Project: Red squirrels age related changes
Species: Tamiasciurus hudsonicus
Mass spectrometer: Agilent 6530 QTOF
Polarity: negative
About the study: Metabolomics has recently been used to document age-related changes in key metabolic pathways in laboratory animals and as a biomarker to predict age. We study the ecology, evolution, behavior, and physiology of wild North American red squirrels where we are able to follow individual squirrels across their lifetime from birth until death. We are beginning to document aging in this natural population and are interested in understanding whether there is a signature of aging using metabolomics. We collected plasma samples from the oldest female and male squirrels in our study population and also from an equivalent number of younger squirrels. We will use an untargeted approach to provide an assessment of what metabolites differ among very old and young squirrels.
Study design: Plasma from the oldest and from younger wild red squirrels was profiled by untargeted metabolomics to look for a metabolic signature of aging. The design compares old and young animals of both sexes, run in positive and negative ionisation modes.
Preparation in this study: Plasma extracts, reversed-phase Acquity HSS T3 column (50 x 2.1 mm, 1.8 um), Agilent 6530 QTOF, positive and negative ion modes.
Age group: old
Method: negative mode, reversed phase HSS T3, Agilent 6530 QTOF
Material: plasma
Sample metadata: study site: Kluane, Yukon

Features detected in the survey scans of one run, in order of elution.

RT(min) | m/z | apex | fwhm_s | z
19.93 | 495.260 | 7.3e3 | 6 | -
19.93 | 527.286 | 6.0e3 | 4 | 1
19.93 | 267.196 | 2.6e3 | 5 | 1
19.93 | 407.302 | 1.8e3 | 3 | -
19.94 | 327.217 | 1.7e3 | 12 | 1
19.95 | 941.512 | 6.9e3 | 5 | 1
19.96 | 621.364 | 7.2e3 | 5 | 1
19.97 | 277.180 | 7.8e3 | 4 | 1
19.97 | 359.207 | 6.4e3 | 5 | 1
19.98 | 484.247 | 2.6e3 | 5 | -
19.98 | 271.191 | 2.3e3 | 6 | -
19.98 | 433.257 | 2.1e3 | 5 | 1
19.98 | 229.181 | 2.3e3 | 4 | -
19.99 | 418.263 | 2.1e3 | 5 | -
19.99 | 580.323 | 1.7e3 | 6 | 1
20.01 | 383.185 | 7.5e3 | 5 | 1
20.01 | 447.134 | 3.3e3 | 5 | 1
20.01 | 473.152 | 1.8e3 | 6 | 1
20.02 | 405.167 | 8.8e3 | 5 | 1
20.02 | 717.405 | 8.1e3 | 4 | 1
20.02 | 477.168 | 3.5e3 | 5 | 1
20.02 | 110.976 | 1.9e3 | 35 | -
20.02 | 624.267 | 1.8e3 | 5 | -
20.02 | 640.177 | 1.7e3 | 4 | 1
20.03 | 604.203 | 3.4e3 | 6 | -
20.03 | 542.333 | 2.3e3 | 6 | 1
20.03 | 484.244 | 2.3e3 | 8 | -
20.03 | 651.484 | 1.9e3 | 4 | 1
20.03 | 640.181 | 1.8e3 | 6 | 1
20.03 | 606.202 | 2.3e3 | 6 | 1
20.03 | 721.528 | 2.2e3 | 4 | -
20.03 | 611.292 | 2.1e3 | 7 | 1
20.05 | 241.181 | 6.5e3 | 5 | 1
20.05 | 479.265 | 5.0e3 | 7 | 1
20.05 | 611.376 | 2.5e3 | 4 | 1
20.07 | 585.229 | 1.7e3 | 6 | -
20.08 | 595.184 | 1.8e3 | 5 | 1
20.11 | 237.149 | 7.3e3 | 5 | 1
20.11 | 305.137 | 1.9e3 | 5 | 1
20.12 | 371.207 | 3.1e3 | 6 | 1
20.13 | 207.836 | 3.0e3 | 14 | -
20.14 | 309.206 | 2.4e3 | 10 | 1
20.15 | 597.290 | 3.9e3 | 5 | 1
20.15 | 173.926 | 1.7e3 | 103 | -
20.16 | 134.893 | 3.7e3 | 23 | -
20.16 | 163.897 | 2.2e3 | 62 | -
20.17 | 359.205 | 1.7e3 | 4 | -
20.18 | 144.923 | 4.4e3 | 102 | -
20.19 | 288.620 | 5.9e3 | 107 | -
20.19 | 257.819 | 1.7e3 | 14 | -
20.19 | 255.822 | 1.7e3 | 15 | -
20.21 | 116.928 | 9.6e3 | 185 | -
20.21 | 627.373 | 2.2e3 | 5 | 1
20.22 | 205.840 | 2.8e3 | 15 | -
20.22 | 525.272 | 2.4e3 | 3 | -
20.23 | 277.145 | 8.6e3 | 5 | 1
20.23 | 566.277 | 8.0e3 | 11 | -
20.23 | 556.250 | 2.8e3 | 11 | 1
20.23 | 391.285 | 1.1e4 | 5 | 1
20.23 | 379.212 | 2.3e3 | 7 | 1
20.24 | 567.308 | 5.4e3 | 4 | 1
20.25 | 239.165 | 2.2e3 | 5 | -
20.25 | 679.365 | 2.0e3 | 10 | -
20.26 | 289.122 | 2.3e3 | 38 | -
20.27 | 134.890 | 2.7e3 | 4 | -
20.28 | 471.259 | 7.8e3 | 5 | 1
20.28 | 493.272 | 2.0e3 | 9 | 1
20.29 | 243.197 | 2.6e3 | 5 | -
20.29 | 287.612 | 2.1e3 | 63 | -
20.29 | 267.197 | 2.0e3 | 8 | -
20.30 | 491.237 | 2.2e3 | 5 | -
20.32 | 437.290 | 2.4e3 | 3 | 1
20.32 | 466.257 | 2.1e3 | 7 | -
20.33 | 215.165 | 6.4e3 | 5 | 1
20.33 | 175.023 | 2.1e3 | 12 | -
20.34 | 401.234 | 4.1e3 | 4 | 1
20.34 | 519.258 | 2.2e3 | 6 | 1
20.34 | 283.190 | 1.7e3 | 5 | -
20.38 | 447.260 | 1.0e4 | 4 | 1
20.38 | 397.223 | 7.9e3 | 5 | 1
20.39 | 349.216 | 4.5e3 | 5 | 1
20.40 | 381.227 | 1.8e3 | 9 | 1
20.41 | 421.201 | 9.8e3 | 5 | 1
20.41 | 485.149 | 6.5e3 | 5 | 1
20.41 | 468.147 | 3.6e3 | 4 | -
20.41 | 678.371 | 3.0e3 | 8 | -
20.42 | 793.435 | 3.9e3 | 4 | 1
20.42 | 510.089 | 2.1e3 | 5 | -
20.42 | 515.182 | 1.9e3 | 6 | -
20.42 | 449.205 | 1.8e3 | 6 | -
20.43 | 443.183 | 5.4e3 | 5 | 1
20.43 | 271.191 | 5.0e3 | 5 | 1
20.43 | 521.199 | 3.2e3 | 6 | 1
20.43 | 607.349 | 2.3e3 | 21 | -
20.44 | 481.281 | 8.4e3 | 7 | 1
20.45 | 221.154 | 9.7e3 | 5 | 1
20.47 | 239.165 | 7.1e3 | 5 | 1
20.47 | 257.131 | 2.0e3 | 5 | -
20.48 | 419.244 | 6.5e3 | 4 | 1
20.48 | 164.926 | 1.7e3 | 8 | -
